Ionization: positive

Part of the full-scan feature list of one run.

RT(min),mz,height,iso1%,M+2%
0.06,163.943,1.1e1,-,-
0.09,142.962,1.4e1,-,-
0.09,102.024,4.1e0,-,-
0.09,102.009,4.0e0,-,-
0.09,102.090,3.0e0,-,-
0.12,128.956,3.2e1,-,-
0.12,163.105,8.1e0,-,-
0.12,140.964,5.1e0,-,-
0.15,186.957,2.8e1,-,-
0.18,143.963,2.6e1,-,-
0.18,115.962,7.1e0,-,-
0.19,114.969,1.2e1,-,-
0.20,114.974,1.2e1,-,-
0.21,186.962,3.6e1,-,-
0.22,159.963,9.7e0,-,-
0.23,262.858,6.1e0,-,-
0.24,112.966,9.1e0,-,-
0.24,100.509,3.0e0,-,-
0.25,139.966,1.2e1,-,-
0.25,135.947,1.2e1,-,-
0.25,149.043,4.7e0,-,-
0.25,100.927,4.1e0,-,-
0.29,128.951,3.6e1,-,-
0.30,186.957,2.6e1,-,-
0.30,453.777,4.1e0,-,-
0.30,165.981,3.0e0,-,-
0.30,139.992,6.4e0,-,-
0.31,130.014,5.1e0,-,-
0.32,186.962,3.8e1,-,-
0.32,102.011,6.1e0,-,-
0.34,142.965,1.3e1,-,-
0.35,111.976,4.1e0,-,-
0.36,117.936,2.0e1,-,-
0.36,139.966,1.3e1,-,-
0.37,128.955,4.1e1,-,-
0.37,158.003,1.2e1,-,-
0.38,107.958,4.1e0,-,-
0.41,101.965,9.1e0,-,-
0.41,102.095,5.1e0,-,-
0.41,135.945,1.2e1,-,-
0.43,131.975,5.5e0,-,-
0.43,151.955,3.0e0,-,-
0.44,139.972,1.6e1,-,-
0.44,114.972,1.1e1,-,-
0.44,241.888,8.1e0,-,-
0.45,144.961,4.1e0,-,-
0.47,128.951,3.2e1,-,-
0.47,156.967,9.9e0,-,-
0.47,145.932,3.3e1,-,-
0.47,158.006,1.1e1,-,-
0.47,107.952,5.1e0,-,-
0.48,179.075,3.0e0,-,-
0.50,100.512,3.0e0,-,-
0.52,117.936,1.8e1,-,-
0.52,118.948,1.1e1,-,-
0.57,128.954,3.7e1,-,-
0.57,114.972,1.2e1,-,-
0.57,101.968,4.1e0,-,-
0.59,106.995,6.1e0,-,-
0.60,186.959,3.2e1,-,-
0.61,158.001,9.0e0,-,-
0.63,156.966,5.1e0,-,-
0.65,154.969,6.9e0,-,-
0.67,262.864,6.1e0,-,-
0.70,133.000,2.9e1,-,-
0.70,130.020,2.8e1,-,-
0.70,452.900,2.4e1,-,-
0.70,310.890,1.2e1,-,-
0.70,110.538,1.1e1,-,-
0.71,327.900,3.2e1,-,-
0.71,614.868,3.0e1,-,-
0.71,556.856,2.9e1,-,-
0.71,757.824,2.5e1,-,-
0.71,115.992,2.3e1,-,-
0.71,285.892,2.3e1,-,-
0.71,222.907,2.3e1,-,-
0.71,156.014,2.2e1,-,-
0.71,330.848,1.6e1,-,-
0.71,102.022,1.0e1,-,-
0.72,153.036,2.3e1,-,-
0.72,369.878,2.1e1,-,-
0.72,226.899,1.5e1,-,-
0.72,316.959,8.1e0,-,-
0.73,123.042,2.7e1,-,-
0.73,537.876,8.1e0,-,-
0.79,1282.399,3.9e1,-,-
0.84,653.817,1.8e1,-,-
0.85,569.837,1.0e1,-,-
0.86,225.022,1.7e1,-,-
0.86,445.993,9.1e0,-,-
0.87,118.086,2.8e1,-,-
0.87,221.030,2.2e1,-,-
0.87,109.031,7.1e0,-,-
0.90,159.053,2.4e1,-,-
0.93,225.025,1.6e1,-,-
0.94,324.063,2.7e1,-,-
0.95,136.064,4.2e1,-,-
0.95,1067.317,2.9e1,-,-
0.96,189.041,1.8e1,-,-
0.96,146.095,4.2e1,-,-
